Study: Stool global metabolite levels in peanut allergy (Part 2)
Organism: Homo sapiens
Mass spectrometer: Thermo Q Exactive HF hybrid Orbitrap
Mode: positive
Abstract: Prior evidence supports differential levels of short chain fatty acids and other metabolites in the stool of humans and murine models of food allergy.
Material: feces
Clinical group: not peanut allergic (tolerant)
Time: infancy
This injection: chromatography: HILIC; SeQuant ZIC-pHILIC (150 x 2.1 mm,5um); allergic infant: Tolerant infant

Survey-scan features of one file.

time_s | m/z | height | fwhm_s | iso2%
1064 | 354.283 | 1.6e5 | 12 | -
1064 | 74.061 | 1.4e5 | 5 | -
1065 | 137.610 | 1.3e5 | 10 | -
1066 | 254.203 | 3.5e5 | 11 | -
1066 | 132.122 | 2.2e5 | 10 | -
1069 | 265.112 | 2.9e5 | 12 | -
1069 | 236.184 | 2.5e5 | 6 | -
1069 | 163.133 | 2.3e5 | 21 | -
1069 | 120.973 | 2.2e5 | 32 | -
1069 | 202.922 | 1.7e5 | 8 | -
1070 | 125.071 | 2.3e5 | 10 | -
1070 | 74.097 | 1.9e5 | 41 | -
1070 | 186.944 | 1.9e5 | 41 | -
1070 | 465.249 | 1.4e5 | 6 | -
1071 | 122.007 | 2.3e5 | 34 | -
1071 | 234.077 | 2.0e5 | 41 | -
1071 | 130.087 | 1.4e5 | 8 | -
1071 | 354.285 | 1.4e5 | 20 | -
1071 | 211.144 | 1.4e5 | 11 | -
1071 | 141.051 | 1.3e5 | 10 | -
1072 | 180.087 | 2.9e5 | 46 | -
1072 | 128.107 | 2.6e5 | 9 | -
1072 | 168.946 | 2.1e5 | 44 | -
1072 | 137.984 | 2.0e5 | 32 | -
1072 | 122.006 | 1.9e5 | 26 | -
1072 | 147.113 | 1.7e5 | 23 | -
1072 | 254.212 | 1.7e5 | 45 | -
1072 | 254.082 | 1.4e5 | 15 | -
1072 | 124.041 | 1.4e5 | 19 | -
1074 | 162.076 | 2.0e5 | 22 | -
1075 | 216.135 | 5.2e5 | 26 | -
1075 | 97.992 | 3.3e5 | 15 | -
1075 | 173.098 | 2.4e5 | 9 | -
1075 | 253.276 | 1.8e5 | 9 | -
1076 | 242.161 | 5.0e5 | 37 | -
1076 | 173.181 | 3.9e5 | 19 | -
1076 | 132.102 | 2.7e5 | 11 | -
1076 | 180.045 | 2.0e5 | 15 | -
1076 | 265.112 | 2.0e5 | 5 | -
1078 | 226.155 | 1.9e5 | 34 | -
1078 | 243.146 | 1.6e5 | 13 | -
1079 | 246.182 | 8.4e5 | 18 | -
1079 | 144.983 | 4.1e5 | 16 | -
1079 | 152.128 | 3.3e5 | 31 | -
1079 | 104.071 | 2.5e5 | 32 | -
1079 | 146.981 | 2.4e5 | 37 | -
1079 | 252.146 | 2.2e5 | 31 | -
1079 | 72.082 | 1.9e5 | 14 | -
1079 | 132.121 | 1.5e5 | 20 | -
1080 | 113.108 | 1.4e5 | 23 | -
1081 | 254.015 | 2.4e5 | 6 | -
1081 | 156.114 | 2.0e5 | 24 | -
1083 | 243.145 | 2.0e5 | 27 | -
1083 | 132.122 | 1.8e5 | 24 | -
1084 | 236.184 | 2.4e5 | 13 | -
1084 | 117.125 | 1.5e5 | 13 | -
1084 | 166.065 | 1.3e5 | 14 | -
1085 | 132.102 | 3.7e5 | 17 | -
1087 | 173.099 | 4.0e5 | 14 | -
1087 | 116.071 | 3.5e5 | 14 | -
1087 | 70.066 | 1.9e5 | 10 | -
1087 | 130.087 | 1.5e5 | 25 | -
1087 | 226.156 | 1.4e5 | 18 | -
1088 | 174.137 | 7.0e5 | 28 | -
1089 | 246.182 | 6.3e5 | 8 | -
1089 | 242.162 | 4.5e5 | 17 | -
1089 | 173.182 | 3.2e5 | 9 | -
1089 | 189.135 | 1.8e5 | 18 | -
1089 | 89.108 | 1.5e5 | 22 | -
1089 | 117.126 | 1.5e5 | 9 | -
1092 | 162.076 | 1.8e5 | 5 | -
1092 | 144.102 | 1.3e5 | 11 | -
1094 | 144.983 | 4.6e5 | 26 | -
1094 | 152.128 | 4.3e5 | 14 | -
1094 | 234.078 | 2.2e5 | 25 | -
1094 | 236.184 | 1.9e5 | 39 | -
1094 | 88.076 | 1.7e5 | 16 | -
1096 | 173.098 | 3.3e5 | 9 | -
1096 | 104.071 | 2.8e5 | 10 | -
1096 | 166.065 | 1.5e5 | 16 | -
1097 | 166.046 | 1.4e5 | 19 | -
1098 | 266.160 | 2.2e5 | 47 | -
1098 | 213.098 | 1.5e5 | 20 | -
1099 | 175.186 | 5.9e5 | 7 | -
1101 | 175.102 | 7.3e5 | 10 | -
1101 | 219.107 | 4.1e5 | 34 | -
1101 | 132.102 | 3.8e5 | 27 | -
1101 | 252.146 | 2.0e5 | 32 | -
1101 | 189.135 | 1.9e5 | 18 | -
1101 | 129.139 | 1.5e5 | 5 | -
1101 | 162.076 | 1.4e5 | 10 | -
1101 | 259.100 | 1.3e5 | 20 | -
1102 | 219.133 | 6.2e5 | 6 | -
1102 | 252.135 | 6.1e5 | 16 | -
1102 | 159.121 | 3.3e5 | 8 | -
1102 | 214.091 | 1.7e5 | 25 | -
1106 | 175.697 | 2.2e5 | 16 | -
1106 | 84.081 | 1.6e5 | 15 | -
1107 | 129.139 | 2.5e5 | 6 | -
1107 | 198.129 | 1.7e5 | 14 | -
